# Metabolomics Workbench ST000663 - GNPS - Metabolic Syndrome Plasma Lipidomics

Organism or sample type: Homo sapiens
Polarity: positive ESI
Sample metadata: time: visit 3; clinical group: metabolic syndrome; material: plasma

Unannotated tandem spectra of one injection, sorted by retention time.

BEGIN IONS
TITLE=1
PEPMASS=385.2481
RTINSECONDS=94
59.062 999
385.246 583
264.957 65
119.087 58
187.050 37
END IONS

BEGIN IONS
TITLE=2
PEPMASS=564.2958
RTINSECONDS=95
547.269 999
564.291 628
119.084 544
534.290 334
496.328 296
133.063 232
279.122 150
482.726 131
413.192 128
533.792 115
515.316 113
184.076 108
478.338 87
251.201 79
379.108 78
104.109 63
431.182 62
279.108 56
END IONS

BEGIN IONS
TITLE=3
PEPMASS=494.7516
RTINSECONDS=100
477.217 999
435.166 978
229.002 595
183.040 263
165.032 225
184.068 165
477.361 146
441.334 146
476.364 101
473.279 101
147.018 84
271.049 76
379.118 68
117.012 56
104.107 53
END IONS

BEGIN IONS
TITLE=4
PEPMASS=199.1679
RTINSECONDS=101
69.071 999
157.977 900
111.118 819
199.171 540
98.975 369
116.978 289
116.949 230
98.961 211
57.937 176
55.058 153
126.969 144
71.049 110
158.013 107
83.084 94
157.159 91
175.984 72
134.956 63
181.114 49
END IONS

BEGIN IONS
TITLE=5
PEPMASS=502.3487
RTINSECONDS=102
502.352 999
443.272 416
485.346 247
359.207 100
399.249 57
291.232 51
133.087 47
313.273 41
161.019 35
247.205 35
104.106 34
121.065 27
165.093 20
177.113 20
89.062 18
500.722 16
319.283 14
END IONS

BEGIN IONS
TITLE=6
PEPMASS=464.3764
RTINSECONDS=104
447.342 999
429.335 938
223.168 735
464.375 586
411.331 515
401.339 314
163.147 241
145.101 227
383.341 225
387.327 211
205.163 207
119.088 197
313.216 176
131.088 173
393.311 165
447.181 151
344.194 147
401.320 119
END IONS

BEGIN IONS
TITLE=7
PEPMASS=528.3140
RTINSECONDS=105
528.319 999
469.289 536
104.107 139
425.262 75
387.289 70
339.292 55
504.349 51
510.294 44
498.778 42
478.334 37
161.016 32
345.298 28
475.200 27
184.074 26
449.201 24
86.097 17
END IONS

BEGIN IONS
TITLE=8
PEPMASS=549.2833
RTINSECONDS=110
549.280 999
504.351 413
184.074 246
59.061 218
346.082 89
519.251 81
504.325 80
445.274 75
104.108 49
133.062 41
442.156 25
336.168 22
END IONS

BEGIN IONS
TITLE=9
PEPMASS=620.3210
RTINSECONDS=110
620.323 999
560.305 113
184.073 81
561.225 53
504.267 48
104.106 44
501.225 33
457.200 33
504.287 25
445.217 24
475.204 20
321.221 20
441.207 17
354.056 14
321.207 11
457.224 11
339.219 10
602.264 8
END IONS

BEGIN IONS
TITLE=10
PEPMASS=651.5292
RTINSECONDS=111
651.534 999
184.071 237
59.062 179
355.210 139
554.438 130
631.425 93
613.418 91
373.165 89
580.443 89
353.197 87
531.330 85
511.349 83
493.338 82
633.406 70
522.356 63
349.181 52
335.191 51
634.453 46
END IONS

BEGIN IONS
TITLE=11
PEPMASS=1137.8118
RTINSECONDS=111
1137.807 999
544.336 762
545.339 526
485.264 35
522.352 29
END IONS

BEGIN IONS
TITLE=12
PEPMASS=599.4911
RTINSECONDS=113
319.194 999
337.205 254
END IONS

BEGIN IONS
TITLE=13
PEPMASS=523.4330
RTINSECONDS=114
184.073 999
505.345 504
185.076 242
104.107 232
105.110 63
340.293 59
124.999 52
86.097 40
END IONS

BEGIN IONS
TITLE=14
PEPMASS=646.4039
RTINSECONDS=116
646.405 999
184.072 214
586.273 111
587.290 68
608.323 53
463.329 48
463.301 45
473.151 44
586.304 41
604.181 32
548.308 32
586.399 24
614.440 20
587.322 20
104.108 19
644.173 17
620.305 16
505.823 15
END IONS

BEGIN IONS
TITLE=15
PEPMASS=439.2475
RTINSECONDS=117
319.195 999
439.247 536
337.205 245
379.217 110
263.126 75
135.081 72
207.100 62
119.086 39
133.064 36
161.131 35
159.116 33
305.177 32
129.057 30
END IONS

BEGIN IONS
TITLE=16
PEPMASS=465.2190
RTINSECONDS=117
235.149 999
331.145 642
220.124 465
237.163 453
223.150 203
313.139 160
222.141 143
119.085 138
197.068 127
299.141 92
281.108 89
259.013 86
131.087 85
167.061 83
165.042 82
225.068 80
281.129 71
205.099 69
END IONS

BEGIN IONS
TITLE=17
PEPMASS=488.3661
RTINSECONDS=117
488.366 999
429.291 353
471.207 106
385.266 77
354.141 74
334.316 71
427.273 61
123.090 22
220.065 14
135.083 11
119.082 11
END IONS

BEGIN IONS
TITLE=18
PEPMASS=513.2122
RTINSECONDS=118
457.150 999
513.214 281
184.073 40
END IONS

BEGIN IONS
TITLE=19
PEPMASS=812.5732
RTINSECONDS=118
532.336 999
812.564 166
473.262 111
END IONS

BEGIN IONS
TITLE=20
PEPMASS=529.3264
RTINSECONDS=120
529.328 999
104.108 167
492.345 141
499.791 111
473.125 90
433.269 83
445.197 49
327.292 46
473.145 45
409.161 43
184.076 42
489.225 41
240.099 39
433.198 34
162.947 32
260.920 30
192.952 29
492.323 29
END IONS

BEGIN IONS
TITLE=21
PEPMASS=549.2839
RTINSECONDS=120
549.291 999
184.073 296
532.275 289
59.063 183
531.372 110
119.084 105
104.108 91
435.169 57
530.349 57
120.087 36
531.286 35
414.780 32
490.230 32
398.202 26
263.125 26
105.107 25
185.071 24
514.273 24
END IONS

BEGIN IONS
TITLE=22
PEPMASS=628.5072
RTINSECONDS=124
295.226 999
628.509 314
593.481 266
277.214 254
611.497 209
575.459 129
171.100 93
557.453 93
371.104 81
510.354 55
547.477 49
279.232 45
355.067 39
568.291 39
508.281 36
445.103 34
END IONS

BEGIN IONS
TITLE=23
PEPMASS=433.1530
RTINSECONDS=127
433.153 999
377.090 279
321.029 158
335.175 149
279.116 131
223.051 126
271.205 95
215.144 66
244.999 62
147.116 50
57.072 26
159.079 24
147.019 20
213.160 19
297.125 17
225.069 16
279.136 12
161.132 11
END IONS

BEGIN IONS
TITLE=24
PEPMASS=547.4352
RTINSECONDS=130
59.061 999
488.279 404
547.442 208
529.412 192
342.310 170
341.316 160
146.978 152
487.289 142
377.089 100
433.323 80
119.084 76
531.285 74
491.205 57
427.230 53
184.075 52
505.330 43
267.216 42
461.319 41
END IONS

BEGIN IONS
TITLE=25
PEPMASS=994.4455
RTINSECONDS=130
489.215 999
433.154 445
994.457 420
506.243 322
377.089 220
977.430 142
865.298 136
921.354 40
END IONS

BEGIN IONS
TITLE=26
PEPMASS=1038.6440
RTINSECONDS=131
532.276 999
533.277 849
508.374 797
531.272 484
549.304 350
550.307 317
548.301 201
1038.631 131
119.084 59
398.205 52
397.206 42
411.179 34
END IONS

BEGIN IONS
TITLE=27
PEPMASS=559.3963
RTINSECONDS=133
541.460 999
439.211 864
500.287 757
506.429 734
499.220 537
542.194 480
244.217 429
523.438 393
499.277 384
553.261 363
457.237 294
317.175 245
262.202 222
429.375 214
419.169 211
321.137 185
146.981 167
261.201 166
END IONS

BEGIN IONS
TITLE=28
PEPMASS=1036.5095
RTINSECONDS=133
531.272 999
548.299 305
1036.504 305
397.195 38
119.086 37
307.120 34
END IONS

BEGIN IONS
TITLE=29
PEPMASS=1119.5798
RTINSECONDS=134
589.327 999
524.375 116
547.355 48
1059.634 41
1119.568 40
863.048 34
END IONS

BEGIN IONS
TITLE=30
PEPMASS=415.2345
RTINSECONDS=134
295.194 999
313.204 478
355.215 181
373.240 46
373.221 36
END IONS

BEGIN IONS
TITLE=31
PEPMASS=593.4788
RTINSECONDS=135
558.456 999
575.459 718
533.343 605
279.230 387
576.460 307
576.482 295
552.436 245
557.453 242
295.191 230
403.354 220
540.446 194
539.457 194
533.207 144
119.085 136
557.476 135
278.220 122
473.148 113
314.199 111
END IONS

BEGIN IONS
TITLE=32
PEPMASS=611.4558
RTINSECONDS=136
295.195 999
551.433 886
313.205 402
576.469 269
594.481 200
558.458 135
569.442 128
355.216 107
279.229 89
280.234 74
331.216 45
551.348 44
404.358 43
END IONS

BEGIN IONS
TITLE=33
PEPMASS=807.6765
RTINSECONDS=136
551.434 999
807.665 430
295.193 356
313.203 194
569.442 174
687.332 172
617.472 118
747.404 116
524.363 113
754.591 84
551.280 80
747.444 74
747.492 74
687.372 71
747.370 70
667.415 44
550.828 36
679.409 35
END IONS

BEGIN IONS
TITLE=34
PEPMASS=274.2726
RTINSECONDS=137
257.260 999
257.285 571
239.164 275
113.954 190
57.075 67
END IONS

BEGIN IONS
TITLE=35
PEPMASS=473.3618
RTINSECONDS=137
473.359 999
295.196 922
353.236 417
373.224 317
355.213 307
313.212 244
413.261 221
313.198 140
377.191 97
353.156 93
98.980 79
371.171 58
371.256 58
59.063 54
175.026 53
413.294 40
END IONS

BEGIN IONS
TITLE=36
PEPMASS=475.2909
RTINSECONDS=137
295.193 999
313.204 446
355.215 288
373.226 97
415.239 86
331.215 37
END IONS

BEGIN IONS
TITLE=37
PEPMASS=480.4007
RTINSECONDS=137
417.373 999
281.051 544
427.354 491
371.099 469
445.374 443
297.082 434
463.374 413
223.065 382
445.119 330
444.353 314
355.068 294
299.071 246
207.031 235
300.191 197
267.005 162
427.371 161
167.058 138
225.036 128
END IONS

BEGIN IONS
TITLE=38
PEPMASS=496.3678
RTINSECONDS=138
184.072 999
479.398 406
478.330 339
104.107 283
443.354 212
124.999 186
313.275 129
435.209 101
461.354 87
419.260 66
415.351 66
235.145 62
283.176 61
478.395 53
205.159 46
166.062 42
147.112 39
86.097 37
END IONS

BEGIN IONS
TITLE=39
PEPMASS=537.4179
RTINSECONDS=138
520.412 999
502.393 674
537.424 547
519.401 503
184.073 474
477.172 397
477.317 361
223.170 345
520.133 339
405.372 333
330.287 330
417.151 321
224.176 314
279.223 304
520.341 226
495.354 221
484.386 218
478.103 217
END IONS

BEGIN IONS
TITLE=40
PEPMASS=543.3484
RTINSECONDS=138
543.341 999
525.199 282
341.311 179
104.108 138
513.816 80
513.792 60
240.107 54
319.224 47
125.005 29
118.926 29
END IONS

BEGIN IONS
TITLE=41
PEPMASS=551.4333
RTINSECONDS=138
534.289 999
119.085 398
295.195 348
238.166 234
237.167 190
313.203 174
414.201 155
120.090 150
133.066 124
297.134 113
506.361 100
184.072 73
431.161 73
400.215 70
280.121 65
507.355 61
399.228 54
236.151 54
END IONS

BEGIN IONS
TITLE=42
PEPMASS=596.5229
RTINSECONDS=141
578.482 999
560.473 636
561.481 520
543.475 270
436.349 168
392.359 112
406.375 102
579.497 95
280.236 86
391.353 82
542.460 78
279.227 69
577.496 66
525.462 63
435.345 58
524.369 54
405.372 50
478.388 47
END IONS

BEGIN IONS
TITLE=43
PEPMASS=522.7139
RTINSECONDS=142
184.074 999
504.336 461
504.415 181
104.108 179
504.357 110
487.397 89
486.394 89
486.418 89
339.297 74
258.105 73
505.438 68
245.181 63
341.303 56
86.098 51
132.097 46
468.392 44
71.072 34
505.409 34
END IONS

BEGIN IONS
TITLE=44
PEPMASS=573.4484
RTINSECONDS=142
573.443 999
555.452 227
453.172 219
555.439 91
END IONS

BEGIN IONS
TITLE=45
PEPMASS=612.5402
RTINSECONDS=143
577.479 999
595.491 514
559.468 461
279.231 206
525.374 181
435.347 173
391.353 150
405.369 119
297.242 70
315.251 59
541.463 56
375.360 48
421.363 44
403.354 36
524.369 35
185.116 31
417.336 31
END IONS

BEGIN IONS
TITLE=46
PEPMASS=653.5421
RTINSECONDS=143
653.542 999
59.062 207
524.369 108
636.297 44
259.174 19
187.000 16
185.078 16
184.076 16
END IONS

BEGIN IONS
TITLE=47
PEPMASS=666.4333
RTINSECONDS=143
666.433 999
562.317 425
184.073 264
506.287 101
606.370 92
524.375 89
606.350 33
525.369 31
580.307 26
526.375 23
580.318 20
580.361 16
503.237 15
503.265 15
104.108 14
END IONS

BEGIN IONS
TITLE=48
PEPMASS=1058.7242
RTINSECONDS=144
1058.720 999
1047.738 226
524.370 159
525.374 88
526.379 49
546.351 48
506.355 13
797.042 12
1048.738 11
527.385 9
184.071 8
1055.312 8
487.276 7
966.608 7
END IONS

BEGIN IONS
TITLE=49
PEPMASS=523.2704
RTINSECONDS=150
463.225 999
506.366 870
459.217 705
184.073 577
478.224 423
523.271 265
520.270 265
506.225 261
501.286 260
492.299 257
460.198 249
403.209 233
505.436 174
136.930 158
59.062 89
507.356 87
460.231 83
460.280 83
END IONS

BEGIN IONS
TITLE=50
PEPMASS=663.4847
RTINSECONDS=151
321.210 999
603.465 952
339.219 357
381.227 64
663.487 51
END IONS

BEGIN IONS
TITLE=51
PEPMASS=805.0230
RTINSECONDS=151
805.017 999
522.319 265
522.277 153
491.797 99
104.107 72
500.811 57
461.293 55
321.208 46
543.361 45
522.353 44
477.244 42
543.336 30
521.283 29
546.361 22
525.375 15
524.386 15
END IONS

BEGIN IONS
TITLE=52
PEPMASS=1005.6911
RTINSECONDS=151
524.371 999
1005.684 951
945.641 88
723.345 84
945.508 84
506.352 54
864.449 35
945.562 31
END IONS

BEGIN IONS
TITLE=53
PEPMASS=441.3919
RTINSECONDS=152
321.210 999
339.219 273
381.230 205
END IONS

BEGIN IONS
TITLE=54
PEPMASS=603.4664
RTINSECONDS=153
321.209 999
603.463 816
339.218 316
323.274 88
219.173 87
585.513 84
483.189 31
END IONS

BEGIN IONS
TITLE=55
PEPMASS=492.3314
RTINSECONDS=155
475.295 999
363.172 793
419.240 507
307.108 337
251.051 240
492.325 185
369.013 116
372.238 95
397.309 66
411.090 45
397.080 44
381.175 43
END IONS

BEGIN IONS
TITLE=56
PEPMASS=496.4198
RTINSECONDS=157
496.414 999
184.072 758
479.387 613
478.333 356
283.178 304
461.395 165
133.087 127
177.116 115
393.288 76
86.100 71
89.061 71
265.165 47
104.112 44
443.372 40
313.279 34
133.103 33
285.277 32
104.102 29
END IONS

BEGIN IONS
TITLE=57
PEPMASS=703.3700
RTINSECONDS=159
661.323 999
643.309 853
662.295 172
703.368 86
679.314 35
END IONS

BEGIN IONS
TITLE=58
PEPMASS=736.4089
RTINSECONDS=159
736.408 999
100.112 162
614.432 44
734.041 36
184.075 18
55.060 13
END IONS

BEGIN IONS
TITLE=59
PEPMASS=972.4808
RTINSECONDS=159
637.303 999
654.331 298
581.242 173
972.481 167
END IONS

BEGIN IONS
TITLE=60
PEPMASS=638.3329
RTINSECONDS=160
582.246 999
526.183 283
581.242 196
525.178 101
337.023 100
393.087 71
394.089 49
470.121 49
338.027 41
469.116 31
END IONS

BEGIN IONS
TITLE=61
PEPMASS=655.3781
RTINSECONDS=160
638.306 999
582.244 384
581.242 159
526.183 130
637.303 119
525.179 63
393.086 37
337.024 36
END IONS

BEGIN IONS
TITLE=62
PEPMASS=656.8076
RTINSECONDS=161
639.311 999
583.249 424
582.246 123
527.185 106
526.181 55
637.301 37
638.308 32
END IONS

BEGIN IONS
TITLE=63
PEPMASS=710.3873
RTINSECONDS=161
710.395 999
74.098 145
638.316 75
637.327 45
637.292 29
655.327 15
73.075 5
END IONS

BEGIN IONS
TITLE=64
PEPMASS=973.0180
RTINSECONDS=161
637.304 999
638.310 533
654.331 319
581.242 191
655.334 159
582.247 72
525.181 33
END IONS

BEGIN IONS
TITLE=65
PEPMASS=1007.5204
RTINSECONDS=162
637.302 999
724.408 475
581.242 200
654.329 156
947.511 113
638.301 106
1007.512 65
525.173 48
638.340 43
88.113 39
END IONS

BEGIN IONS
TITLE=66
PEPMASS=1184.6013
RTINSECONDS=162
531.274 999
1184.599 436
548.300 129
637.306 81
397.200 53
411.179 37
END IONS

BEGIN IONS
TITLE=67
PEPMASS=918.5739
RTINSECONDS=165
637.303 999
918.575 721
581.240 257
525.176 34
282.277 34
END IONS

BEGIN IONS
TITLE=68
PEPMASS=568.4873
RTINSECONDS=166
533.457 999
551.465 625
515.452 206
497.443 185
515.433 137
497.425 105
487.458 75
510.389 64
433.364 59
279.229 57
510.348 51
482.226 50
405.369 38
401.327 38
END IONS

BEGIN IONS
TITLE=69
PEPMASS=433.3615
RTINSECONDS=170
377.089 999
321.031 404
416.209 236
415.358 192
119.084 191
398.370 109
282.248 97
335.169 78
416.259 75
133.090 70
147.118 65
264.248 59
281.255 54
184.075 50
319.280 44
256.963 39
353.190 34
120.088 32
END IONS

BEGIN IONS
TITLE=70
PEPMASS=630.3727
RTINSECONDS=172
630.382 999
531.273 459
100.114 154
119.086 99
355.076 92
373.098 86
397.195 61
411.173 51
612.387 50
371.101 47
133.062 44
628.350 41
595.132 37
307.106 36
357.075 35
569.396 29
519.006 28
243.102 25
END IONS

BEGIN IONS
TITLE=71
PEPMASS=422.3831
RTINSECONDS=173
319.281 999
422.388 374
405.361 203
151.095 184
133.089 156
127.111 128
405.333 98
149.038 92
257.251 69
405.312 65
405.341 65
85.099 65
387.326 64
321.216 58
314.996 57
88.112 51
89.062 46
405.270 43
END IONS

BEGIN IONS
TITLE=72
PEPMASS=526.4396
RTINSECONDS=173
184.074 999
327.192 647
375.278 571
133.084 510
133.101 255
357.273 139
327.210 133
127.146 83
END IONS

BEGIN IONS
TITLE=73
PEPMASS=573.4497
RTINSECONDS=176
573.446 999
555.450 125
423.312 50
59.063 32
453.180 23
519.472 18
513.172 12
502.457 12
401.333 11
60.079 8
195.035 7
556.307 6
END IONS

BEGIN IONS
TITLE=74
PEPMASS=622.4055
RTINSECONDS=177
622.399 999
184.073 358
END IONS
